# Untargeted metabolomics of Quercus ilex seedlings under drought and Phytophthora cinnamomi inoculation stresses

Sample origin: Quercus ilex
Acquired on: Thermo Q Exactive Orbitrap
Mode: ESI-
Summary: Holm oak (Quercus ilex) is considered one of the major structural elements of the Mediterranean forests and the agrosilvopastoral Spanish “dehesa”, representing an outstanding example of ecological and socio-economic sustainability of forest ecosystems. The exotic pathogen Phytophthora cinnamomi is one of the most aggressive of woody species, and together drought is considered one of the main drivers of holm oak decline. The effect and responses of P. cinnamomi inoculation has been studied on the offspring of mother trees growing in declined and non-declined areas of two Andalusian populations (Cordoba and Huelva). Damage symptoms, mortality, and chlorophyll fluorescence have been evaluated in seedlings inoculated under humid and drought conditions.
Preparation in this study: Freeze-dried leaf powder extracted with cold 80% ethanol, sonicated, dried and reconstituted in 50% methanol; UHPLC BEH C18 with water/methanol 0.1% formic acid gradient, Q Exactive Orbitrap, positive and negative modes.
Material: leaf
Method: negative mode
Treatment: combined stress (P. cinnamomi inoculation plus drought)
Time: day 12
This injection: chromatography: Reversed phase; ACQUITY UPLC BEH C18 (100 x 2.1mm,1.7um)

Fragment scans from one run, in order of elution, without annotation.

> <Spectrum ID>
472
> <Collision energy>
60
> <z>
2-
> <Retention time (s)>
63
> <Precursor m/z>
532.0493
idx  Mass  Abund
1  91.4627  520
2  95.0140  230
3  123.0089  312
4  125.0245  251
5  145.0296  207
6  147.0452  241
7  163.0402  206
8  175.0401  251
9  191.0348  242
10  201.0192  245
11  203.0352  257
12  229.0143  260
13  231.0307  312
14  249.0403  999
15  257.0102  267
16  273.0054  249
17  275.0201  714
18  300.9990  706
END

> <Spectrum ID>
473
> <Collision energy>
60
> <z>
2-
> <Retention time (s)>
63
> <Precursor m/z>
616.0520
idx  Mass  Abund
1  95.0140  408
2  117.0350  227
3  123.0092  665
4  125.0244  447
5  145.0298  470
6  173.0252  311
7  201.0201  334
8  203.0352  331
9  229.0144  420
10  231.0305  417
11  245.0097  411
12  248.0324  290
13  249.0398  800
14  257.0091  422
15  273.0042  328
16  274.0124  269
17  275.0196  937
18  300.9992  999
END

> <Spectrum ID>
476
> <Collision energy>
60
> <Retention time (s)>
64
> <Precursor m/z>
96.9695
idx  Mass  Abund
1  78.9591  999
2  96.9698  87
END

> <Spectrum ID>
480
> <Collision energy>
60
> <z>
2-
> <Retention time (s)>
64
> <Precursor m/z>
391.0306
idx  Mass  Abund
1  78.9591  228
2  117.0348  346
3  124.0169  209
4  125.0248  690
5  145.0299  239
6  166.0267  299
7  169.0147  351
8  181.0509  251
9  189.0198  191
10  201.0197  231
11  229.0147  288
12  252.7366  197
13  275.0210  540
14  299.9909  355
15  300.9995  999
16  315.0159  263
17  347.8579  192
18  514.7495  201
END

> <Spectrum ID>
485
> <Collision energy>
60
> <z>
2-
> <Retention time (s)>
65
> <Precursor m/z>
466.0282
idx  Mass  Abund
1  83.6647  158
2  83.6695  160
3  91.4625  156
4  117.0346  327
5  145.0302  431
6  167.4166  174
7  169.0139  279
8  187.8746  222
9  195.9296  189
10  221.7211  184
11  224.2923  179
12  229.0144  251
13  257.0107  321
14  270.2095  256
15  275.0205  729
16  300.9987  999
17  408.5472  226
18  615.7878  247
END

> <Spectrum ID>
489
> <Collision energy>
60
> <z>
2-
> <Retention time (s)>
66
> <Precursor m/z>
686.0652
idx  Mass  Abund
1  95.0138  320
2  109.0294  324
3  123.0089  433
4  123.0452  357
5  125.0245  486
6  137.0241  356
7  145.0291  340
8  161.0248  241
9  229.0132  278
10  245.0815  262
11  249.0402  431
12  275.0198  836
13  289.0728  602
14  299.9914  304
15  300.9992  999
16  457.0241  266
17  467.0252  424
18  493.0035  474
END

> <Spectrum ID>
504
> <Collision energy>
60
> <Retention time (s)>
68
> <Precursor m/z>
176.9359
idx  Mass  Abund
1  59.0138  22
2  71.0139  25
3  78.9591  999
4  158.9256  87
5  176.9361  74
END

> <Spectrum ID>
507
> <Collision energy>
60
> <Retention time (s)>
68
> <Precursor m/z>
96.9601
idx  Mass  Abund
1  78.9591  999
2  96.9602  52
END

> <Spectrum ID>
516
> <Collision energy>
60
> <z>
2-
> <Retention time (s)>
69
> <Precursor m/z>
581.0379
idx  Mass  Abund
1  123.0092  232
2  125.0246  371
3  145.0303  294
4  163.0408  209
5  169.0140  213
6  173.0243  245
7  175.0404  276
8  190.0273  256
9  201.0200  286
10  203.0361  321
11  229.0145  276
12  231.0298  322
13  245.0088  249
14  248.0334  317
15  249.0410  999
16  257.0103  245
17  275.0202  749
18  300.9996  803
END

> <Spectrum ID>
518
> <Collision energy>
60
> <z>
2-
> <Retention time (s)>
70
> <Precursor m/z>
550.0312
idx  Mass  Abund
1  95.0140  455
2  123.0089  587
3  125.0247  419
4  145.0298  365
5  161.0244  231
6  163.0401  188
7  169.0145  197
8  201.0199  229
9  203.0350  193
10  229.0137  327
11  245.0095  203
12  249.0399  235
13  257.0091  217
14  273.0047  196
15  274.0122  234
16  275.0200  612
17  299.9925  194
18  300.9991  999
END

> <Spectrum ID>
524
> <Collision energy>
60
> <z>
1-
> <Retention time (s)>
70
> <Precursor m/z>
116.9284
idx  Mass  Abund
1  73.0296  45
2  99.9259  885
3  116.9287  999
END

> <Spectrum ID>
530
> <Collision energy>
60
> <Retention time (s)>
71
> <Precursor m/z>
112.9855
idx  Mass  Abund
1  68.9958  999
2  112.9857  21
END

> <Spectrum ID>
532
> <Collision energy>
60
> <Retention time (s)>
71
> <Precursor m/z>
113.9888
idx  Mass  Abund
1  68.9958  999
2  69.9992  994
3  113.9890  56
END

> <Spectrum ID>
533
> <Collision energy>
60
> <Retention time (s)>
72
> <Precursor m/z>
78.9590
idx  Mass  Abund
1  62.9641  8
2  78.9591  999
END

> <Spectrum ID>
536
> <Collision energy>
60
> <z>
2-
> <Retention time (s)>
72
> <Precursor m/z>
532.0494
idx  Mass  Abund
1  95.0140  233
2  123.0089  235
3  125.0244  285
4  145.0296  291
5  147.0458  177
6  163.0402  180
7  173.0248  198
8  175.0403  301
9  191.0347  173
10  201.0194  226
11  203.0351  342
12  229.0143  328
13  231.0300  419
14  248.0327  241
15  249.0404  999
16  257.0104  204
17  275.0196  613
18  300.9993  935
END

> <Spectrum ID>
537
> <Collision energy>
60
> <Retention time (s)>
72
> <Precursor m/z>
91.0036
idx  Mass  Abund
1  59.4044  842
2  63.3118  738
3  72.0523  891
4  75.7549  999
5  85.5918  783
END

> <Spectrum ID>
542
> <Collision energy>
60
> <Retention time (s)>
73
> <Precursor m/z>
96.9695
idx  Mass  Abund
1  78.9591  999
2  96.9698  87
END

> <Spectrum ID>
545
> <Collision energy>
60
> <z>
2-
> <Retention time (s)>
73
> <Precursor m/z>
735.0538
idx  Mass  Abund
1  109.0296  387
2  123.0091  618
3  123.0457  333
4  125.0246  368
5  137.0248  408
6  150.0328  368
7  161.0247  356
8  229.0148  417
9  249.0417  512
10  274.0128  361
11  275.0199  871
12  289.0726  848
13  299.9904  326
14  300.9998  999
15  457.0221  412
16  465.0083  324
17  467.0260  500
18  493.0084  454
END

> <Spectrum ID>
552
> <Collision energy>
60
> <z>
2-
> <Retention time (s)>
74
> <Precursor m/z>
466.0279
idx  Mass  Abund
1  117.0349  185
2  125.0249  221
3  145.0294  301
4  161.0249  293
5  163.0404  213
6  201.0196  311
7  203.0351  166
8  219.2392  149
9  229.0144  288
10  238.7030  160
11  257.0107  181
12  274.0118  223
13  275.0201  647
14  301.0002  999
15  414.8616  160
16  534.0723  157
17  653.7416  167
18  684.4573  179
END

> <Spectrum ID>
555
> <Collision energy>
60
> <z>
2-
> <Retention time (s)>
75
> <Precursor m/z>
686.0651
idx  Mass  Abund
1  95.0139  295
2  109.0296  288
3  123.0089  373
4  123.0452  273
5  125.0245  439
6  137.0244  293
7  145.0297  323
8  161.0246  224
9  201.0196  255
10  229.0143  349
11  249.0400  390
12  273.0045  259
13  275.0199  708
14  289.0725  627
15  299.9905  281
16  300.9991  999
17  467.0267  436
18  493.0049  426
END

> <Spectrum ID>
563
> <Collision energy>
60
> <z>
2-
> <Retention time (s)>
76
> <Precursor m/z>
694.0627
idx  Mass  Abund
1  109.0295  244
2  123.0091  512
3  125.0244  824
4  137.0245  593
5  165.0195  289
6  167.0353  303
7  177.0194  334
8  201.0194  266
9  229.0142  254
10  249.0393  449
11  257.0096  254
12  273.0042  255
13  275.0194  514
14  299.9907  256
15  300.9995  999
16  305.0685  551
17  467.0237  334
18  493.0065  402
END

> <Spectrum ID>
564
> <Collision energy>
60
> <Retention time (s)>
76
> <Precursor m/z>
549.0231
idx  Mass  Abund
1  65.0035  157
2  95.0138  999
3  123.0088  843
4  135.0448  144
5  145.0298  344
6  173.0254  180
7  201.0204  187
8  229.0154  188
9  275.0223  215
10  300.9992  428
11  304.9406  165
12  320.7057  188
13  323.7789  157
14  397.0252  184
END

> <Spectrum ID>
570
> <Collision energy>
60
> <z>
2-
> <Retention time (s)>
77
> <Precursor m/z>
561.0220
idx  Mass  Abund
1  95.0138  465
2  123.0088  740
3  124.0169  201
4  125.0245  257
5  145.0294  219
6  161.0241  140
7  169.0146  207
8  189.0200  144
9  217.0130  147
10  229.0136  338
11  245.0090  154
12  257.0084  141
13  274.0121  200
14  275.0193  574
15  299.9912  320
16  300.9989  999
17  322.9822  351
18  470.9967  147
END

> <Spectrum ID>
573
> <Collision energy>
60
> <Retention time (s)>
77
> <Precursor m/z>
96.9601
idx  Mass  Abund
1  78.9591  999
2  96.9602  55
END

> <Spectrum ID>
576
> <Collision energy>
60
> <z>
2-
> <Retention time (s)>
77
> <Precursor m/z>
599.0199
idx  Mass  Abund
1  95.0139  444
2  123.0088  531
3  125.0249  490
4  145.0297  278
5  161.0238  305
6  169.0146  210
7  173.0250  288
8  189.0197  314
9  201.0195  299
10  229.0147  262
11  231.0300  221
12  273.0056  227
13  275.0202  662
14  300.9988  999
15  456.0158  257
16  457.0228  377
17  465.0165  300
18  466.0293  549
END

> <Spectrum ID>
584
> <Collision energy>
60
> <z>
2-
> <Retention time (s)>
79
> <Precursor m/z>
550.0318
idx  Mass  Abund
1  95.0140  501
2  123.0089  578
3  125.0245  493
4  145.0297  345
5  163.0403  202
6  173.0246  252
7  189.0195  200
8  201.0196  264
9  203.0353  197
10  229.0147  421
11  245.0095  229
12  249.0409  222
13  257.0094  251
14  273.0045  274
15  274.0125  264
16  275.0198  720
17  299.9914  240
18  300.9994  999
END

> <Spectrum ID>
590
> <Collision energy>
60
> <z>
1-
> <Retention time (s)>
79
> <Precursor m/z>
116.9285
idx  Mass  Abund
1  73.0296  32
2  99.9259  966
3  116.9286  999
END

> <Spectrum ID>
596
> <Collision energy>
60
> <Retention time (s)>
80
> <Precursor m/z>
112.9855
idx  Mass  Abund
1  68.9958  999
2  112.9857  25
END

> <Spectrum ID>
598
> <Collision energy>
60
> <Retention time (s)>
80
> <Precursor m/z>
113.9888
idx  Mass  Abund
1  68.9958  999
2  69.9992  952
3  113.9890  49
END

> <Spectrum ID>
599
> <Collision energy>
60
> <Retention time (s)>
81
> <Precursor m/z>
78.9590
idx  Mass  Abund
1  62.9641  8
2  78.9591  999
END

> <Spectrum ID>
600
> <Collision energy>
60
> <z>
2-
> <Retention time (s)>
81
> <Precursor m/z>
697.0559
idx  Mass  Abund
1  123.0088  422
2  125.0247  189
3  137.0249  226
4  145.0296  242
5  161.0247  246
6  201.0184  155
7  216.0076  162
8  229.0147  154
9  245.0095  206
10  249.0406  169
11  257.0098  168
12  273.0044  199
13  274.0130  235
14  275.0199  526
15  299.9931  329
16  300.9990  999
17  322.9821  387
18  425.0150  275
END

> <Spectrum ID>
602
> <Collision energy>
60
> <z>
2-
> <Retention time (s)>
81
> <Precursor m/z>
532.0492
idx  Mass  Abund
1  95.0140  184
2  123.0090  246
3  125.0247  318
4  145.0301  259
5  147.0454  175
6  161.0248  179
7  163.0405  200
8  173.0247  205
9  175.0406  204
10  201.0197  284
11  203.0350  352
12  229.0146  355
13  231.0300  334
14  248.0314  249
15  249.0409  893
16  273.0052  175
17  275.0204  785
18  300.9994  999
END

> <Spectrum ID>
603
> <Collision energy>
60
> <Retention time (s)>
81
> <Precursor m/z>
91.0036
idx  Mass  Abund
1  54.2792  880
2  55.1964  942
3  58.1845  867
4  81.8013  912
5  83.9686  999
6  89.2149  961
END

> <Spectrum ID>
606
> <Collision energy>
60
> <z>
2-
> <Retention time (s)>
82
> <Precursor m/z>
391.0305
idx  Mass  Abund
1  107.0141  185
2  123.0089  244
3  124.0170  243
4  125.0246  999
5  145.0296  357
6  147.0456  165
7  161.0246  212
8  169.0140  764
9  173.0252  262
10  185.0242  150
11  201.0201  185
12  229.0143  339
13  247.0245  230
14  275.0202  404
15  292.4143  157
16  300.9988  959
17  646.0706  165
18  780.0767  161
END

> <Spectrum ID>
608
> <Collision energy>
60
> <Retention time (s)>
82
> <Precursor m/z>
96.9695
idx  Mass  Abund
1  78.9591  999
2  96.9698  89
END

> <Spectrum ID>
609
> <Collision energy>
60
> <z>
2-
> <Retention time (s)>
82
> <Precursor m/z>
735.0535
idx  Mass  Abund
1  109.0293  224
2  123.0088  456
3  123.0453  270
4  125.0245  479
5  137.0244  302
6  145.0296  242
7  201.0196  215
8  229.0144  301
9  245.0095  225
10  245.0815  244
11  249.0401  356
12  275.0199  623
13  289.0723  691
14  299.9914  261
15  300.9992  999
16  457.0241  414
17  467.0258  404
18  493.0054  370
END

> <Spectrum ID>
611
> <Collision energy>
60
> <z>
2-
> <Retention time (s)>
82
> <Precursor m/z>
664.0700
idx  Mass  Abund
1  95.0140  400
2  109.0295  259
3  123.0088  410
4  123.0453  345
5  125.0246  449
6  133.0292  222
7  137.0251  267
8  145.0289  261
9  161.0249  309
10  201.0199  221
11  229.0146  480
12  249.0413  369
13  275.0195  702
14  289.0717  545
15  299.9906  327
16  300.9993  999
17  467.0284  325
18  493.0022  535
END

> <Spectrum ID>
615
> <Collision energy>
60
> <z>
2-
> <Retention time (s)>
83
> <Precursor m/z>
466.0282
idx  Mass  Abund
1  91.4596  193
2  117.0348  157
3  145.0295  417
4  163.0399  197
5  169.0143  320
6  173.0241  187
7  189.0191  185
8  201.0201  216
9  228.0065  162
10  229.0150  320
11  245.0092  183
12  249.0400  248
13  274.0128  234
14  275.0191  684
15  299.9908  173
16  300.9996  999
17  663.5822  180
18  668.7596  172
END

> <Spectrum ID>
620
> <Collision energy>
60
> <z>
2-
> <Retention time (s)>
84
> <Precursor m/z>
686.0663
idx  Mass  Abund
1  95.0140  270
2  109.0295  302
3  123.0089  403
4  123.0452  332
5  125.0245  487
6  137.0246  317
7  145.0294  318
8  161.0247  225
9  229.0144  310
10  245.0822  238
11  249.0400  349
12  273.0042  239
13  275.0197  669
14  289.0723  611
15  299.9914  282
16  300.9992  999
17  467.0259  504
18  493.0052  441
END

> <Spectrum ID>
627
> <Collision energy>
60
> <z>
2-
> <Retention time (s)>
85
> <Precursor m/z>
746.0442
idx  Mass  Abund
1  116.9286  205
2  123.0089  339
3  125.0247  231
4  137.0247  293
5  150.0328  144
6  161.0245  216
7  229.0143  151
8  249.0415  193
9  273.0049  164
10  275.0205  567
11  289.0738  188
12  298.9850  153
13  299.9919  397
14  300.9992  999
15  322.9807  374
16  425.0159  315
17  447.0002  146
18  648.2079  510
END

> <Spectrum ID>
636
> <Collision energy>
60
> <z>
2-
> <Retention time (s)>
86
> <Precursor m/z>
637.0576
idx  Mass  Abund
1  93.0347  136
2  95.0143  129
3  123.0088  252
4  125.0241  97
5  139.0036  83
6  166.9986  304
7  169.0144  163
8  191.0564  999
9  201.0210  80
10  216.0068  74
11  221.1533  73
12  270.9888  108
13  285.0056  97
14  298.9850  90
15  300.9996  194
16  324.6105  79
17  450.9925  131
18  595.4016  75
END

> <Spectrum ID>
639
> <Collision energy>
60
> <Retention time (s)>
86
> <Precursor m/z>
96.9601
idx  Mass  Abund
1  78.9591  999
2  96.9602  46
END

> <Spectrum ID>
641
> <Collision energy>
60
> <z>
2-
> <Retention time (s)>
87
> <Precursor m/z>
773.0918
idx  Mass  Abund
1  123.0091  335
2  125.0247  184
3  166.9987  430
4  169.0145  116
5  191.0564  999
6  229.0148  113
7  245.0822  86
8  270.9879  84
9  289.0724  137
10  299.9911  103
11  300.9994  314
12  314.0070  91
13  399.0341  114
14  425.0148  147
15  450.9932  202
16  467.0247  226
17  490.9886  98
18  493.0085  258
END

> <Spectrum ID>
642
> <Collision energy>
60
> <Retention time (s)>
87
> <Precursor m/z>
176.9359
idx  Mass  Abund
1  59.0138  30
2  71.0139  22
3  78.9591  999
4  158.9252  66
5  176.9360  63
END

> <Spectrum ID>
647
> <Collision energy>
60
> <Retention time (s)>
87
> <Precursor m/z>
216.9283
idx  Mass  Abund
1  78.9591  999
2  96.9605  77
3  96.9697  499
END

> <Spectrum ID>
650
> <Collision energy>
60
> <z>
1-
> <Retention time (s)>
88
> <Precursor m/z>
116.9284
idx  Mass  Abund
1  73.0296  35
2  99.9259  911
3  116.9286  999
END

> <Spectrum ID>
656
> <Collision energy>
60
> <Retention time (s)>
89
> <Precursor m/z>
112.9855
idx  Mass  Abund
1  68.9958  999
2  112.9857  26
END

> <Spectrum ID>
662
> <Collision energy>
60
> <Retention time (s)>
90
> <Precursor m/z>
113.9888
idx  Mass  Abund
1  68.9958  999
2  69.9992  969
3  113.9891  54
END

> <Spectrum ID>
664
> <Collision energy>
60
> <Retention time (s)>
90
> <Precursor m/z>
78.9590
idx  Mass  Abund
1  62.9642  7
2  78.9591  999
END

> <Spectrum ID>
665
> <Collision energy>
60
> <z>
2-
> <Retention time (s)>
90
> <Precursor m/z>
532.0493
idx  Mass  Abund
1  123.0090  196
2  125.0244  311
3  145.0290  199
4  163.0407  173
5  173.0240  204
6  175.0406  176
7  201.0193  240
8  203.0358  183
9  229.0137  333
10  231.0305  282
11  245.0089  195
12  247.0253  158
13  249.0404  685
14  257.0100  197
15  273.0052  161
16  275.0197  723
17  299.9919  185
18  300.9987  999
END

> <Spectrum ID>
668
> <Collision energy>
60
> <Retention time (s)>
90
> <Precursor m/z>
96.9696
idx  Mass  Abund
1  78.9591  999
2  96.9698  88
END

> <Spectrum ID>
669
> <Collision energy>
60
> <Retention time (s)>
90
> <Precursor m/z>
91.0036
idx  Mass  Abund
1  56.2724  953
2  59.1294  999
END

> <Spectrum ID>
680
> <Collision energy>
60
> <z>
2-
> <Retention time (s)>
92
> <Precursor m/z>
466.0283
idx  Mass  Abund
1  117.0347  146
2  125.0245  183
3  145.0296  269
4  161.0249  132
5  163.0408  157
6  169.0148  146
7  173.0247  146
8  175.0403  135
9  201.0197  162
10  229.0141  250
11  245.0092  128
12  249.0417  113
13  257.0097  150
14  273.0053  175
15  274.0124  141
16  275.0199  469
17  299.9916  137
18  300.9994  999
END

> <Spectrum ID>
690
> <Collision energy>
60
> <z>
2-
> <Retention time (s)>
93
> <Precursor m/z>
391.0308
idx  Mass  Abund
1  95.0140  181
2  123.0091  154
3  124.0168  258
4  125.0243  486
5  145.0298  272
6  169.0144  254
7  173.0256  256
8  189.0206  209
9  201.0201  186
10  229.0147  219
11  257.0100  172
12  258.0186  243
13  275.0208  587
14  287.0276  163
15  301.0000  999
16  328.3933  192
17  391.0336  191
18  427.6928  169
END

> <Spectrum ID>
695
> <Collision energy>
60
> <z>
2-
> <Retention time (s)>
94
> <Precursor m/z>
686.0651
idx  Mass  Abund
1  95.0141  238
2  109.0295  198
3  123.0089  360
4  123.0456  206
5  125.0244  327
6  137.0243  182
7  145.0297  307
8  175.0394  168
9  203.0361  273
10  229.0143  247
11  245.0089  195
12  249.0405  250
13  275.0198  617
14  289.0723  523
15  300.9995  999
16  457.0238  210
17  467.0261  321
18  493.0066  397
END

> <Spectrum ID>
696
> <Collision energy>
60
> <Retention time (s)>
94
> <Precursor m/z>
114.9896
idx  Mass  Abund
1  68.9958  999
2  69.9991  35
3  78.9592  49
4  97.9314  150
5  114.9901  23
END

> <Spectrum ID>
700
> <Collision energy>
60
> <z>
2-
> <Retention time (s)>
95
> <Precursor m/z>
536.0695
idx  Mass  Abund
1  91.4618  57
2  119.0506  58
3  123.0454  71
4  125.0252  61
5  145.0297  109
6  161.0247  76
7  185.0248  56
8  201.0194  68
9  203.0337  55
10  229.0141  82
11  231.0309  71
12  249.0409  142
13  275.0201  230
14  283.9981  90
15  300.9991  999
16  301.9994  83
17  563.6478  53
18  995.9407  54
END

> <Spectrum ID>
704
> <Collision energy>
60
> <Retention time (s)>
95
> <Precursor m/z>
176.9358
idx  Mass  Abund
1  78.9591  999
2  158.9255  96
3  176.9361  80
END

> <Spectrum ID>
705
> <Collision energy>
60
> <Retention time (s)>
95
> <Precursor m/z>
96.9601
idx  Mass  Abund
1  78.9591  999
2  96.9602  43
END

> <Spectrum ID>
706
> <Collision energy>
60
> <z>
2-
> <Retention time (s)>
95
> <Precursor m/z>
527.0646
idx  Mass  Abund
1  78.9590  245
2  109.0296  228
3  123.0456  232
4  137.0245  180
5  145.0297  246
6  151.0404  135
7  172.4950  128
8  172.5104  111
9  173.0250  114
10  201.0197  145
11  289.0725  251
12  299.0174  206
13  300.9989  999
14  315.0155  221
15  343.0099  195
16  708.1109  137
17  904.7218  148
18  969.9353  150
END

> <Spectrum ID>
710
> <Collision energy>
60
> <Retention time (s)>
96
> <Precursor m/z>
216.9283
idx  Mass  Abund
1  78.9591  999
2  96.9604  92
3  96.9697  455
4  198.9184  20
END

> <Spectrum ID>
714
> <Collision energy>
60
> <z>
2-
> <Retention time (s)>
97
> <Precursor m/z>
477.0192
idx  Mass  Abund
1  79.7518  84
2  124.0165  96
3  125.0238  84
4  144.0220  85
5  145.0296  181
6  172.0170  130
7  173.0249  245
8  200.0121  89
9  228.0070  172
10  229.0153  116
11  257.0065  132
12  275.0196  275
13  291.0304  97
14  299.9915  370
15  300.9993  999
16  322.9815  359
17  653.6706  99
18  696.1125  96
END

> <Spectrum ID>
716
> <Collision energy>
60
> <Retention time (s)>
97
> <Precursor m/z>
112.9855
idx  Mass  Abund
1  68.9958  999
2  112.9857  23
END

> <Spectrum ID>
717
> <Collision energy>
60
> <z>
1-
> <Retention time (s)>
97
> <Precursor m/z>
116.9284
idx  Mass  Abund
1  73.0295  30
2  99.9259  926
3  116.9286  999
END

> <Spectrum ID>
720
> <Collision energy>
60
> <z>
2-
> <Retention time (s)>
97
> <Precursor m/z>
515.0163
idx  Mass  Abund
1  78.9591  603
2  96.9699  115
3  123.0086  165
4  125.0246  187
5  145.0296  126
6  173.0250  167
7  185.0247  95
8  201.0195  213
9  203.0354  154
10  229.0144  234
11  251.0361  110
12  275.0194  462
13  278.1837  98
14  300.9987  999
15  466.0284  209
16  467.0234  139
17  507.0560  99
18  965.0582  96
END

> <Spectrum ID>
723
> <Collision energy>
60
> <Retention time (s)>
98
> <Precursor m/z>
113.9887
idx  Mass  Abund
1  68.9958  999
2  69.9992  961
3  113.9890  54
END

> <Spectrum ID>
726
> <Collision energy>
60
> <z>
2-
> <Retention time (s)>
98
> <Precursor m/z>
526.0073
idx  Mass  Abund
1  78.9590  298
2  96.9696  165
3  145.0297  121
4  161.0235  138
5  173.0242  91
6  201.0193  112
7  229.0147  186
8  245.0091  100
9  247.8866  80
10  257.0104  122
11  273.0044  115
12  275.0196  380
13  299.9915  200
14  300.9993  999
15  322.9821  322
16  466.0268  109
17  511.3365  82
18  531.7729  91
END

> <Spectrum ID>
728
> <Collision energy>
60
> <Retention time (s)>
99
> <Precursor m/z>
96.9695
idx  Mass  Abund
1  78.9591  999
2  96.9697  88
END

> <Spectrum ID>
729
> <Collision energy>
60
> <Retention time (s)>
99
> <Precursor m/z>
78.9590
idx  Mass  Abund
1  62.9641  7
2  78.9591  999
END

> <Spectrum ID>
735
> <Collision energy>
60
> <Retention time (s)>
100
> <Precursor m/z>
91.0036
idx  Mass  Abund
1  50.0175  657
2  50.8119  672
3  60.7954  796
4  62.8215  683
5  68.0468  793
6  71.1572  789
7  77.2027  803
8  78.5739  999
END

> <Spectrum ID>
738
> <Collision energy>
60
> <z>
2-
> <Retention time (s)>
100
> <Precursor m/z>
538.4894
idx  Mass  Abund
1  113.2463  228
2  160.0171  251
3  161.0240  355
4  190.0255  316
5  200.0123  242
6  201.0196  330
7  229.0144  421
8  249.0420  371
9  257.0101  588
10  273.0046  362
11  274.0121  405
12  275.0207  949
13  299.9892  358
14  300.9443  272
15  300.9987  999
16  342.8135  241
17  589.7269  241
18  733.3226  308
END

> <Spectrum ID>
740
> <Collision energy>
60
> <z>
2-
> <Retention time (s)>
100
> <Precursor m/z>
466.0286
idx  Mass  Abund
1  117.0348  159
2  125.0245  250
3  145.0294  319
4  169.0143  133
5  173.0245  215
6  189.0197  166
7  191.0355  132
8  201.0197  215
9  203.0354  142
10  229.0148  286
11  245.0091  194
12  249.0402  187
13  257.0099  169
14  273.0038  152
15  274.0124  161
16  275.0200  470
17  299.9916  138
18  300.9993  999
END

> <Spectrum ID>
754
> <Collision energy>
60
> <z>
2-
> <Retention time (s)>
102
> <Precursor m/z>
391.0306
idx  Mass  Abund
1  91.4625  159
2  95.0139  188
3  107.0137  168
4  124.0166  264
5  125.0246  284
6  133.0294  185
7  145.0295  411
8  163.0411  214
9  169.0144  352
10  173.0248  310
11  191.0354  162
12  203.0347  172
13  229.0136  402
14  231.0305  151
15  257.0099  219
16  275.0202  487
17  300.9987  999
18  391.0320  262
END

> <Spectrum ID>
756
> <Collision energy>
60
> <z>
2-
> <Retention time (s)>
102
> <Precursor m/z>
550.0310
idx  Mass  Abund
1  95.0139  552
2  123.0089  569
3  125.0245  507
4  133.0295  284
5  145.0296  273
6  157.0300  200
7  163.0410  211
8  169.0151  353
9  173.0233  231
10  189.0188  264
11  201.0191  350
12  229.0138  302
13  257.0096  268
14  273.0041  352
15  274.0124  307
16  275.0203  639
17  300.9985  999
18  467.0251  274
END
